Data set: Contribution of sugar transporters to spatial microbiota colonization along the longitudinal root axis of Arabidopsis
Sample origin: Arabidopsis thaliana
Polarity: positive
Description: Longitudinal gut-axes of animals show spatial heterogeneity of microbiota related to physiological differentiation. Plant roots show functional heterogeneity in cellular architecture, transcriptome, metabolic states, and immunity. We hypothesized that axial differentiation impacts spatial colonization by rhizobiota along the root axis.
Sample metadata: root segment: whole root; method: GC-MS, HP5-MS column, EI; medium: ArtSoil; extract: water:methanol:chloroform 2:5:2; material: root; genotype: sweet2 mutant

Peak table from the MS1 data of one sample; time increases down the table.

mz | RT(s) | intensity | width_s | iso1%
265.1 | 885 | 9.5e3 | 2 | 26
270.1 | 885 | 9.1e3 | 2 | -
331.1 | 885 | 8.1e3 | 2 | -
235.1 | 885 | 8.0e3 | 2 | -
390.2 | 885 | 7.9e3 | 2 | 39
82.0 | 885 | 6.7e3 | 2 | -
259.1 | 885 | 6.4e3 | 2 | -
240.1 | 885 | 5.7e3 | 2 | -
99.0 | 885 | 5.5e3 | 2 | -
334.1 | 885 | 5.4e3 | 2 | -
88.0 | 885 | 5.2e3 | 2 | -
200.0 | 885 | 5.0e3 | 2 | -
86.0 | 885 | 4.9e3 | 3 | -
170.0 | 885 | 4.9e3 | 2 | -
422.2 | 885 | 4.8e3 | 2 | 43
151.0 | 885 | 4.6e3 | 2 | -
261.1 | 885 | 4.5e3 | 2 | -
141.1 | 885 | 4.4e3 | 2 | -
290.1 | 885 | 4.4e3 | 2 | -
70.1 | 885 | 4.2e3 | 3 | -
155.0 | 885 | 4.1e3 | 2 | -
168.0 | 885 | 3.9e3 | 2 | -
152.0 | 885 | 3.8e3 | 2 | -
198.0 | 885 | 3.8e3 | 2 | -
342.1 | 885 | 3.5e3 | 2 | -
286.1 | 885 | 3.3e3 | 2 | 29
196.0 | 885 | 3.1e3 | 2 | -
154.0 | 885 | 2.9e3 | 2 | -
236.0 | 885 | 2.8e3 | 2 | -
350.1 | 885 | 2.7e3 | 2 | -
112.0 | 885 | 2.7e3 | 2 | -
420.2 | 885 | 2.6e3 | 2 | -
110.0 | 885 | 2.6e3 | 3 | -
254.1 | 885 | 2.6e3 | 2 | -
335.1 | 885 | 2.6e3 | 2 | -
328.1 | 885 | 2.5e3 | 2 | -
480.2 | 885 | 2.5e3 | 2 | -
98.0 | 885 | 2.4e3 | 3 | -
237.0 | 885 | 2.2e3 | 2 | -
379.1 | 885 | 2.1e3 | 2 | 38
